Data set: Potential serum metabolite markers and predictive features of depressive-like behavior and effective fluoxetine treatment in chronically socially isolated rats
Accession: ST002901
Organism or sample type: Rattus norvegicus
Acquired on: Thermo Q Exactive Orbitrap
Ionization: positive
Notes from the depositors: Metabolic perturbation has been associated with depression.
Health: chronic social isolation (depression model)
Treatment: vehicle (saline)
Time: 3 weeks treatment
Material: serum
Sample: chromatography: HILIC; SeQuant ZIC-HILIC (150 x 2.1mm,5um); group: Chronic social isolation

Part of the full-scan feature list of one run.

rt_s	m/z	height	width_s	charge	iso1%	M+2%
1836	123.080	2.9e4	18	-	-	-
1836	340.320	2.9e4	18	-	-	-
1840	118.086	7.8e5	35	-	-	-
1840	94.065	2.0e4	14	-	-	-
1840	80.032	1.9e4	18	-	-	-
1843	64.016	1.8e5	32	-	-	-
1864	118.086	1.0e6	28	-	-	-
1864	86.096	8.2e5	14	1	6	-
1864	88.039	8.1e5	46	-	-	-
1864	116.070	7.5e5	126	-	-	-
1864	130.086	5.6e5	88	-	-	-
1864	60.045	5.4e5	21	-	-	-
1864	74.096	4.9e5	81	-	-	-
1864	108.068	4.4e5	49	-	-	-
1864	105.042	3.0e5	28	-	-	-
1864	390.336	2.6e5	14	-	-	-
1864	72.081	1.8e5	74	-	-	-
1864	105.110	1.7e5	14	-	-	-
1864	67.042	1.6e5	49	-	-	-
1864	118.122	1.6e5	14	-	-	-
1864	368.351	1.6e5	14	-	-	-
1864	88.112	1.2e5	14	-	-	-
1864	129.138	4.3e4	14	-	-	-
1864	94.065	2.3e4	25	-	-	-
1868	84.057	4.5e5	14	-	-	-
1868	98.060	2.5e5	105	-	-	-
1871	61.040	8.3e5	18	-	-	-
1871	60.045	4.1e5	25	-	-	-
1871	83.068	8.1e4	46	-	-	-
1871	124.089	2.1e4	14	-	-	-
1875	130.086	3.5e5	14	-	-	-
1878	82.048	2.2e5	25	-	-	-
1882	133.063	1.9e4	18	-	-	-
1892	72.081	1.4e5	92	-	-	-
1896	83.057	1.1e5	35	-	-	-
1896	83.080	3.7e4	64	-	-	-
1896	123.080	2.6e4	71	-	-	-
1903	88.039	4.7e5	28	-	-	-
1903	90.055	3.8e5	28	-	-	-
1914	83.058	4.4e5	57	-	-	-
1914	82.048	2.5e5	35	-	-	-
1917	98.060	2.3e5	60	-	-	-
1917	83.070	2.6e4	14	-	-	-
1924	146.980	4.9e5	123	-	-	-
1928	104.107	1.2e6	42	-	-	-
1928	74.096	3.1e5	57	-	-	-
1931	116.070	5.8e5	64	-	-	-
1938	61.040	8.2e5	53	-	-	-
1938	84.057	4.5e5	74	-	-	-
1938	64.016	2.6e5	110	-	-	-
1938	82.048	2.4e5	25	-	-	-
1938	67.042	1.6e5	57	-	-	-
1938	83.080	6.6e4	21	-	-	-
1938	83.039	6.1e4	53	-	-	-
1946	88.039	5.5e5	21	-	-	-
1946	124.089	2.0e4	42	-	-	-
1949	82.048	2.0e5	21	-	-	-
1953	84.057	4.1e5	28	-	-	-
1960	83.053	5.8e4	21	-	-	-
1970	98.060	2.7e5	32	-	-	-
